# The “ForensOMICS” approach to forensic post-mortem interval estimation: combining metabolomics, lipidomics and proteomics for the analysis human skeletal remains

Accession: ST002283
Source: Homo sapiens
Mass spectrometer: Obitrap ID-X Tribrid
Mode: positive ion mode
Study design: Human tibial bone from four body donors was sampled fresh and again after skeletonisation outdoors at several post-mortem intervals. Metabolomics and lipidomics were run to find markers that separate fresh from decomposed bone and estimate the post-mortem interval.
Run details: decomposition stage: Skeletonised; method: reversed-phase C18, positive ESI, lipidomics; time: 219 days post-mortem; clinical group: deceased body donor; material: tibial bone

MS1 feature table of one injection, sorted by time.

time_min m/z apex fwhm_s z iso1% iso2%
5.31 920.6861 5.0e5 6 1 53 -
5.31 980.7177 4.8e5 6 - - -
5.31 554.4622 4.8e5 5 - - -
5.31 580.4286 4.7e5 5 - - -
5.31 612.4265 4.7e5 6 - - -
5.31 1052.7665 4.6e5 5 1 97 -
5.31 1096.7906 4.5e5 5 1 60 -
5.31 1169.8510 4.5e5 6 1 46 -
5.31 888.1099 4.5e5 4 2 62 -
5.31 497.4242 4.4e5 5 1 35 -
5.31 519.3767 4.4e5 7 - - -
5.31 598.0851 4.4e5 11 - - -
5.31 562.5187 4.3e5 13 - - -
5.31 922.6663 4.3e5 3 - - -
5.31 902.6277 4.1e5 4 - - -
5.31 541.4501 4.0e5 6 - - -
5.31 419.3522 3.9e5 3 - - -
5.31 815.0762 3.8e5 5 - - -
5.31 554.4256 3.7e5 9 - - -
5.31 967.6621 3.7e5 3 2 70 -
5.31 804.6051 3.6e5 6 - - -
5.31 620.4367 3.6e5 7 - - -
5.31 1055.6540 3.5e5 5 1 97 -
5.31 1140.8172 3.4e5 6 1 80 -
5.31 1045.6719 3.4e5 5 1 79 -
5.31 700.5561 3.3e5 6 - - -
5.31 629.5021 3.2e5 6 - - -
5.31 480.4257 3.2e5 5 - - -
5.31 877.6639 3.2e5 3 - - -
5.31 525.0426 3.2e5 5 - - -
5.31 467.4132 3.1e5 4 - - -
5.31 566.4770 3.0e5 3 - - -
5.31 746.5255 3.0e5 3 - - -
5.31 476.3065 3.0e5 6 - - -
5.31 393.3157 3.0e5 4 - - -
5.31 651.4550 3.0e5 10 3 78 -
5.31 909.6208 2.9e5 6 2 66 -
5.31 666.1307 2.9e5 4 3 100 -
5.31 598.4883 2.9e5 6 - - -
5.31 579.4515 2.8e5 6 - - -
5.31 394.3173 2.8e5 6 - - -
5.31 627.1012 2.8e5 11 3 112 -
5.31 1184.8432 2.7e5 11 1 64 -
5.31 511.4397 2.7e5 6 - - -
5.31 724.5042 2.7e5 6 - - -
5.31 757.0346 2.7e5 5 - - -
5.31 548.5030 2.6e5 5 - - -
5.31 673.9985 2.6e5 3 2 65 -
5.31 945.6499 2.6e5 6 - - -
5.31 727.5258 2.5e5 8 - - -
5.31 965.7158 2.5e5 10 - - -
5.31 966.6934 2.4e5 3 - - -
5.31 624.9562 2.4e5 9 - - -
5.31 461.3637 2.4e5 3 - - -
5.31 801.0606 2.4e5 9 - - -
5.31 392.3739 2.4e5 14 - - -
5.31 378.3216 2.4e5 5 - - -
5.31 569.0684 2.3e5 6 - - -
5.31 695.5096 2.3e5 10 - - -
5.31 783.5612 2.3e5 5 2 65 -
5.31 789.6112 2.3e5 3 - - -
5.31 607.4569 2.1e5 8 - - -
5.31 1069.6885 2.1e5 6 - - -
5.31 568.4411 2.0e5 4 - - -
5.31 612.4678 1.9e5 3 - - -
5.31 931.6343 1.9e5 19 - - -
5.31 680.8058 1.8e5 13 - - -
5.31 520.3322 1.8e5 6 - - -
5.31 365.3460 1.8e5 9 - - -
5.31 453.3616 1.8e5 17 - - -
5.31 542.4235 1.8e5 3 - - -
5.31 498.3988 1.8e5 6 - - -
5.31 752.5158 1.8e5 9 - - -
5.31 990.1779 1.7e5 8 - - -
5.31 656.4529 1.7e5 6 - - -
5.31 1090.7303 1.7e5 5 - - -
5.31 708.4882 1.6e5 18 - - -
5.32 1124.8214 5.8e5 10 1 80 22
5.32 1019.6559 1.7e5 5 1 72 -
5.37 743.5652 2.1e5 5 - - -
5.37 826.5794 1.9e5 6 1 74 -
5.38 583.5194 2.0e5 6 - - -
5.39 621.7695 6.5e5 4 - - -
5.39 769.5810 6.0e5 6 1 51 -
5.39 629.4675 5.3e5 5 1 35 -
5.39 534.3870 4.9e5 5 - - -
5.39 568.7347 4.6e5 3 - - -
5.39 887.6077 4.4e5 5 - - -
5.39 820.6874 4.0e5 5 1 71 -
5.39 946.1514 3.7e5 4 - - -
5.39 558.4163 3.6e5 16 - - -
5.39 735.0220 3.5e5 3 - - -
5.39 738.5276 3.2e5 3 - - -
5.39 497.3882 3.2e5 3 - - -
5.39 436.3996 3.1e5 5 - - -
5.39 909.6216 3.0e5 3 - - -
5.39 908.6491 2.7e5 2 - - -
5.39 472.4359 2.3e5 5 - - -
5.39 564.0714 2.2e5 2 - - -
5.39 602.9435 2.0e5 5 - - -
